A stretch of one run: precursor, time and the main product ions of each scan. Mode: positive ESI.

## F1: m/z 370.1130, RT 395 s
105.032 100
163.074 36
209.025 15
253.017 13
106.036 11
212.985 11
262.997 8
235.004 8
164.076 8
150.980 5
367.142 4
164.997 4

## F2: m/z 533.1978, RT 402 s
362.126 100
503.135 90
163.074 84
105.032 68
399.109 39
521.145 31
301.108 28
504.139 27
363.129 12
215.022 11
381.099 11
164.077 11
522.150 10
400.113 9
197.011 6
505.139 6
106.036 6
240.090 4
179.001 4
209.064 3
359.080 3
313.095 3

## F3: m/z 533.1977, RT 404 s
163.074 100
503.135 97
362.126 95
105.032 87
399.110 63
301.108 38
521.146 36
504.139 30
381.100 17
215.022 15
400.113 15
363.129 12
164.078 11
522.148 11
197.011 9
106.036 7
505.140 6
179.002 6
359.078 5
240.090 5
313.095 4
341.068 4

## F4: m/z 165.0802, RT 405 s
105.034 100
95.048 31
77.037 16
106.037 14
96.051 3

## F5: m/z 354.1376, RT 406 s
105.033 100
163.073 45
95.048 7
106.036 7
199.044 7
303.064 6

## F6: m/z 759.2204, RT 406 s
435.086 100
399.109 36
437.083 32
436.089 20
417.076 15
421.229 10
163.075 10
381.100 9
400.110 7
438.086 6
419.076 5
319.046 4
435.022 3
418.083 3
313.049 2
365.135 2
417.231 2
105.033 2

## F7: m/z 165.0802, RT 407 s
105.034 100
95.048 31
77.037 18
106.037 13
96.051 3

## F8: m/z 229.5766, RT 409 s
215.021 100
197.012 64
105.033 63
179.000 26
160.991 14
95.047 9
216.022 4
163.076 3
77.036 3
198.015 3

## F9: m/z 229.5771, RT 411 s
215.022 100
197.011 67
105.033 61
179.000 30
160.991 17
77.036 7
216.027 5
106.037 4
95.047 4
165.993 4
211.027 4
214.968 3
184.000 3
117.001 3

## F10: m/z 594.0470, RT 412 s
133.088 100
247.211 58
89.060 45
177.114 40
144.078 40
121.066 40
451.238 34
124.082 34
407.208 30
102.069 26
495.266 25
591.416 25
291.238 23
166.093 22
147.082 21
165.092 15
221.144 15
363.185 14
146.094 14
248.213 11
193.123 10
188.105 10

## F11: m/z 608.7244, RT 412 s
133.088 100
247.210 79
177.116 57
144.078 51
451.238 50
605.436 47
89.061 45
291.238 42
407.210 40
365.143 38
121.065 38
124.083 34
166.092 32
147.084 28
495.265 27
146.096 24
267.161 23
102.068 21
221.141 20
165.094 19
363.184 17
122.068 15

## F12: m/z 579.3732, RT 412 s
133.087 100
121.065 71
247.210 68
177.116 54
89.061 39
451.240 39
144.079 31
407.211 31
166.096 29
495.265 28
291.238 28
242.289 27
165.091 23
363.184 20
221.146 19
366.145 18
147.083 16
452.242 15
365.144 15
102.067 15
124.083 14
155.101 14

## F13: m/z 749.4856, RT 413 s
749.477 100
133.091 16
247.216 10
746.467 9
746.974 9
177.120 8
291.243 7
89.062 6
144.083 5
747.480 5
407.224 4
166.097 4
451.251 3
121.069 3
124.085 3
165.098 3
155.105 2
188.111 2
102.071 2
495.279 2
747.971 2
147.086 2

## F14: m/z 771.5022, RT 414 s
771.492 100
133.091 14
768.988 9
768.483 9
247.216 8
291.244 8
177.119 7
769.496 6
89.063 5
166.096 4
427.124 4
144.082 4
407.222 4
451.249 3
210.125 3
188.111 3
495.273 2
155.106 2
221.147 2
121.069 2
165.097 2
445.138 2

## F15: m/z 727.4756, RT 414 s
133.090 100
724.453 71
247.215 60
724.961 57
291.245 52
177.119 49
725.463 37
89.063 32
144.082 29
166.098 27
121.069 25
451.249 24
495.278 22
407.222 21
124.085 19
165.098 18
188.110 16
146.100 16
102.072 15
147.086 15
292.246 14
221.147 14

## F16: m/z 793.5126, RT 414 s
793.505 100
133.091 11
791.005 11
790.496 8
247.215 8
291.243 7
177.119 7
791.509 6
144.082 6
89.062 5
451.250 4
166.097 4
188.112 3
407.221 3
147.086 3
221.147 3
248.219 2
495.277 2
165.097 2
121.068 2
210.125 2
292.247 2

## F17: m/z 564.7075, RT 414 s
561.420 100
133.090 93
121.069 63
89.062 57
407.221 53
562.425 52
561.511 52
177.120 43
451.249 39
247.215 36
562.514 35
144.082 31
495.275 30
166.094 28
291.247 27
124.085 22
165.097 20
363.191 20
248.221 19
149.103 18
163.083 18
221.150 15

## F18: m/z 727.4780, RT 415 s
727.469 100
133.092 13
724.461 10
724.964 8
247.217 8
177.121 6
291.246 6
89.064 5
725.469 4
166.099 4
144.083 4
451.252 3
121.070 3
407.225 3
495.280 2
188.112 2
124.086 2
147.087 2
165.100 2
210.128 2
102.072 2
248.222 2

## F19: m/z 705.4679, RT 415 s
365.154 100
366.158 19
163.083 4
133.092 2
702.446 2

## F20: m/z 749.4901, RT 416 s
749.483 100
133.092 11
746.476 10
746.978 9
247.218 9
177.121 6
291.247 5
747.487 4
451.253 4
166.098 4
144.083 4
89.063 4
407.224 3
188.113 3
121.070 3
495.282 2
124.087 2
165.100 2
221.149 2
147.087 2
102.071 2
155.106 1

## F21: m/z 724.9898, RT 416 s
133.092 100
247.218 67
291.247 54
177.121 49
89.063 43
144.083 35
166.098 30
365.156 27
121.069 27
451.253 25
407.224 22
495.280 20
165.099 18
188.112 18
147.087 17
124.087 16
248.222 12
221.150 12
155.107 12
175.106 11
87.048 11
146.102 11

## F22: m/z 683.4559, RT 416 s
680.432 100
133.092 88
680.934 77
247.218 67
366.157 48
177.121 48
291.247 43
365.154 43
681.437 38
144.084 35
89.064 34
121.070 32
451.252 31
407.224 25
166.098 23
495.284 22
165.099 22
147.087 18
124.086 17
337.122 16
338.124 16
102.072 15

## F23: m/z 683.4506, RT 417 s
683.444 100
133.092 9
680.434 9
680.939 7
247.220 6
366.159 5
365.155 5
291.249 4
89.063 4
177.121 4
681.438 4
144.084 4
451.255 3
121.071 3
166.099 3
407.226 2
147.089 2
124.087 2
165.100 2
495.281 2
188.114 2
337.122 2

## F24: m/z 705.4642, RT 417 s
365.156 100
705.458 82
366.158 18
133.092 8
702.448 7
702.952 6
247.218 5
177.121 4
291.247 4
89.063 3
163.084 3
144.084 3
407.226 3
451.254 2
166.099 2
703.453 2
121.071 2

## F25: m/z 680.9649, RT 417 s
365.156 100
133.093 33
337.123 32
247.219 24
366.159 22
291.248 18
177.122 17
89.063 16
144.084 12
166.099 10
451.255 9
407.225 8
121.071 8
495.282 6
188.113 6
147.087 6
124.086 5
165.100 5
338.124 5
248.222 4
221.149 4
146.102 4

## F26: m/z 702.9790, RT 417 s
365.156 100
133.092 23
247.218 18
177.122 12
291.247 11
89.063 9
366.159 9
144.083 6
163.083 6
451.254 6
166.099 6
121.070 6
495.285 5
165.100 5
407.227 4
147.087 4
221.150 4
210.129 4
248.221 4
188.113 3
292.252 3
155.108 3

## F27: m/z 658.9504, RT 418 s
133.092 100
247.219 76
89.064 49
291.248 47
177.122 44
144.084 36
121.070 32
451.255 31
166.099 30
407.226 25
495.283 25
165.101 19
124.086 18
147.087 17
188.112 17
102.072 17
365.153 16
221.150 15
149.103 13
248.222 12
210.127 11
292.253 11

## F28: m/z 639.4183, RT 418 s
639.413 100
636.404 11
636.906 8
133.092 7
247.219 6
177.121 4
637.408 4
89.063 4
121.070 3
291.248 3
407.224 3
144.084 3
451.254 2
166.099 2
147.087 2
102.071 2
495.278 2
637.911 1
165.098 1
124.086 1
248.222 1
85.105 1

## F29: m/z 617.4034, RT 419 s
617.399 100
614.391 11
614.893 8
133.092 7
247.218 5
177.121 3
615.395 3
121.070 3
291.246 3
89.063 2
144.083 2
451.253 2
540.033 2
407.227 2
495.281 1
166.099 1
147.088 1
102.072 1
165.099 1
363.195 1
149.104 1
124.087 1

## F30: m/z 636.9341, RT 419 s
133.092 100
247.219 67
291.247 47
89.063 46
177.121 41
144.084 38
121.070 37
451.254 31
166.100 31
407.224 25
495.283 22
147.087 18
102.072 18
221.150 18
188.112 18
149.104 15
165.099 15
124.086 14
363.196 12
248.221 12
539.308 11
155.107 10

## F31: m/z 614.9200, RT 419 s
133.092 100
247.218 74
177.122 61
121.070 58
89.063 50
144.083 49
291.248 49
451.254 31
166.099 29
407.226 28
165.100 25
495.282 24
147.087 21
102.072 19
124.086 17
188.113 17
221.151 17
149.104 17
248.222 14
363.194 13
292.248 13
80.058 11

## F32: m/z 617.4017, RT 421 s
617.398 100
614.388 11
133.092 8
614.891 7
247.217 5
540.032 4
615.391 4
177.122 4
291.247 3
121.070 3
89.063 3
144.084 3
451.252 2
166.098 2
558.041 2
495.281 2
407.223 2
147.087 2
165.099 2
102.072 2
124.085 1
248.221 1

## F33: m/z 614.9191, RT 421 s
133.092 100
247.219 60
177.122 54
121.071 45
291.247 44
89.063 37
451.253 32
144.084 32
407.222 25
166.098 25
165.101 19
495.284 19
147.085 19
319.241 18
149.103 16
124.087 15
363.196 14
221.148 13
188.113 13
135.085 13
209.129 10
102.072 10

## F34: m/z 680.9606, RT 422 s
365.153 100
337.121 40
133.091 25
366.157 20
247.217 19
291.246 13
177.120 12
89.063 12
166.098 8
338.122 8
144.082 7
121.069 6
165.100 6
451.255 5
367.160 4
407.224 4
495.274 4
188.113 4
221.149 4
147.088 3
124.086 3
248.220 3

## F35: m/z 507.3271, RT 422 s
507.327 100
505.319 17
504.821 12
504.319 12
247.216 6
133.091 6
89.063 6
407.223 5
121.069 4
451.248 3
291.247 3
147.086 3
251.095 3
144.086 2
207.065 2
495.280 2
85.104 2
363.194 2
149.067 2
177.121 2
331.184 2
277.107 2

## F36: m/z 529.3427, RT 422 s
529.341 100
526.331 13
526.833 8
133.090 8
121.070 6
527.337 5
247.217 5
89.063 4
177.120 3
451.248 3
135.086 2
149.104 2
407.226 2
102.071 2
495.278 2
166.098 2
248.223 2
124.086 2
277.109 2
144.083 2
233.085 1
165.099 1

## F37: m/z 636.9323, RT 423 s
133.091 100
247.218 75
337.120 56
177.121 48
89.063 43
291.247 39
166.098 38
184.083 33
121.070 31
451.251 30
144.082 29
407.222 27
165.097 21
338.122 21
495.282 20
147.087 18
363.193 17
188.111 16
221.147 15
124.086 14
633.446 14
135.086 13

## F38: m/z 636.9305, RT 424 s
133.090 100
337.120 76
247.217 70
291.245 63
89.062 54
177.120 49
144.084 36
121.070 36
407.221 33
165.098 33
451.249 28
184.079 24
338.122 23
221.149 22
248.222 22
147.086 22
633.447 22
166.099 21
188.111 19
495.277 18
102.072 15
634.449 15

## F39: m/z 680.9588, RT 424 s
365.152 100
337.119 45
366.155 20
133.090 20
291.245 13
247.217 11
89.063 9
338.124 9
177.120 8
121.069 5
678.474 5
677.472 5
678.505 4
367.160 4
147.088 4
188.111 3
661.480 3
144.080 3
451.250 3
407.226 3
221.145 3
165.099 3

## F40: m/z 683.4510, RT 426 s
683.454 100
366.154 8
365.150 8
338.123 4
337.117 4
133.091 3
680.430 2
681.437 2
177.119 2
247.217 2
89.062 2
680.929 1
367.158 1
166.096 1
451.248 1
144.083 1
291.239 1
188.110 1
124.084 1
147.084 1
363.189 1
102.073 1

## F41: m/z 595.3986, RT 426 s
595.400 100
592.371 4
133.091 3
592.872 2
593.372 2
247.217 2
89.062 2
177.120 2
149.066 1
121.069 1
144.081 1
291.243 1
451.247 1
407.220 1
166.095 1
163.082 1
248.216 1
495.272 1
243.130 1
593.873 1
165.095 1
331.188 1

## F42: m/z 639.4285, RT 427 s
639.429 100
133.089 3
636.400 3
636.896 3
637.406 2
184.080 2
89.062 2
247.215 1
177.119 1
144.083 1
291.246 1
121.069 1
407.220 1
248.217 1
451.247 1
149.104 1
337.120 1
135.088 1
495.274 1
363.198 1
452.247 1
147.087 1

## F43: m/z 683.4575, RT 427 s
683.456 100
366.154 14
365.152 10
133.090 6
337.119 5
338.123 5
681.441 3
680.928 2
177.119 2
680.434 2
367.156 2
407.218 2
247.216 2
166.095 2
680.493 2
89.061 1
149.103 1
121.069 1
144.081 1
291.242 1
292.247 1
165.101 1

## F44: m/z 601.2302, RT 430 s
601.229 100
381.112 25
233.088 22
382.114 5
479.190 4
365.151 3
234.091 2
480.191 2
261.122 2
599.388 1
133.091 1
89.062 1
383.119 1
149.068 1
177.119 1
163.081 1
121.072 1
105.037 1
407.225 1
421.141 1

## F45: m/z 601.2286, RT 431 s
601.229 100
381.110 18
233.088 15
479.187 13
382.115 4
480.190 4
365.150 2
234.092 2
261.122 2
133.091 1
409.146 1
599.372 1
481.196 1
421.143 1
177.118 1
149.063 1
89.062 1
163.081 1
171.050 1
261.232 1
105.035 1

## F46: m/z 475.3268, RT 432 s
475.325 100
473.365 65
472.318 22
472.818 8
133.091 7
433.208 6
177.120 6
451.234 3
251.093 3
89.060 3
473.818 2
333.204 2
449.186 2
413.302 2
85.104 2
144.082 2

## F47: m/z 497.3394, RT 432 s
497.339 100
494.333 18
494.835 9
433.215 8
495.333 8
133.090 8
89.062 6
451.225 3
144.082 3
177.120 3
481.281 2
241.227 2
261.120 2
333.205 2
247.218 2
251.092 2
81.069 2
494.288 2
215.032 2
463.291 1

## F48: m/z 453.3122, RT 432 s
453.312 100
450.305 32
450.805 23
451.302 7
133.092 6
89.063 5
251.092 4
251.066 4
451.809 3
429.295 3
133.068 3
428.292 3
333.199 3
85.102 2
223.066 2
277.109 2
233.082 2

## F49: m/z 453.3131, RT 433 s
453.313 100
450.303 44
450.802 21
451.306 10
251.092 9
133.089 8
89.063 7
451.809 4
95.087 3
251.064 3
177.117 3
277.114 3
371.247 3
207.054 3
333.200 3
145.108 3
205.060 2
451.231 2
450.714 2

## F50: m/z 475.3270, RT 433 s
475.326 100
473.366 74
472.319 22
472.820 15
133.091 4
473.818 4
135.120 3
333.199 3
451.230 3
449.189 3
251.091 3
375.213 3
177.120 3
89.065 2
207.061 2
172.105 2
154.092 2
415.199 2
473.208 2
71.087 2
433.210 2
107.091 2

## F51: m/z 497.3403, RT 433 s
497.340 100
494.333 14
494.831 8
133.092 7
433.213 5
495.314 4
89.062 3
451.219 3
177.119 3
419.248 2
261.119 2
415.204 2
495.835 2
333.202 2
221.142 2
95.089 1
463.271 1
262.132 1
241.225 1
144.083 1
251.086 1
375.215 1

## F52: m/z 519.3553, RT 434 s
519.354 100
517.392 48
516.847 8
516.345 7
133.091 6
474.198 3
89.062 3
449.186 2
494.329 2
461.308 2
475.205 2
251.090 1
464.332 1
456.198 1
289.174 1
177.119 1
472.202 1
117.097 1
375.211 1
517.288 1
207.058 1
287.140 1

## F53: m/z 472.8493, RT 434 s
133.090 100
177.118 93
89.062 61
471.347 58
221.056 47
333.205 43
233.076 40
71.088 39
470.312 39
251.093 38
433.221 37
449.190 37
85.104 36
438.258 34
261.120 31
470.805 31
450.810 30
295.134 29

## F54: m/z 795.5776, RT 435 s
795.578 100
793.560 1
133.091 1

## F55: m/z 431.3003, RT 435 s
429.337 100
431.299 70
428.290 45
428.793 39
133.092 11
89.063 10
406.278 8
277.110 7
207.063 6
251.092 5
406.777 5
429.792 5
181.048 4
107.077 4
233.081 4

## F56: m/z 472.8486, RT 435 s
133.091 100
177.121 50
89.063 41
289.178 36
239.061 30
277.110 30
233.085 29
253.087 28
267.060 27
221.055 26
251.091 26
102.071 23
449.194 23
470.318 23
471.322 22
295.132 22
227.112 21
419.243 20
251.048 18

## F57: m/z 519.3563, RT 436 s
519.355 100
517.396 18
516.347 11
516.844 9
133.091 7
89.062 3
451.189 2
289.175 2
449.184 2
177.120 2
144.083 2
474.197 2
377.232 1
454.194 1
476.194 1
456.189 1
121.068 1
251.094 1
375.215 1
362.244 1
453.182 1
247.087 1

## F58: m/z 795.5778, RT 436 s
795.576 100
793.561 1
133.091 1
792.627 1

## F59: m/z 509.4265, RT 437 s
507.350 100
133.091 21
89.063 10
177.119 6
333.202 5
433.215 4
327.218 4
451.220 3
85.105 3
415.204 2
233.077 2
289.178 2
340.238 2
419.244 2

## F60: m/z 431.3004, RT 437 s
431.298 100
428.289 53
428.792 52
429.335 36
429.297 19
133.090 14
89.063 11
277.109 10
207.063 8
251.092 8
233.081 6
406.277 6
183.085 5
189.051 5
406.771 5
429.780 4
321.136 4
274.196 4

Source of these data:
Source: Homo sapiens
Instrument: maXis
Preparation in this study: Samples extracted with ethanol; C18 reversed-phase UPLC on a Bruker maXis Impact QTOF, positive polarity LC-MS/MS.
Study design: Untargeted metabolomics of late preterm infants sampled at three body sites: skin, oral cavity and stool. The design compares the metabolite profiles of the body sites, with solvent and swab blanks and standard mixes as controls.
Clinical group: healthy late preterm infant
Method: C18 RP-UPLC maXis Impact positive mode
Material: skin swab
MassIVE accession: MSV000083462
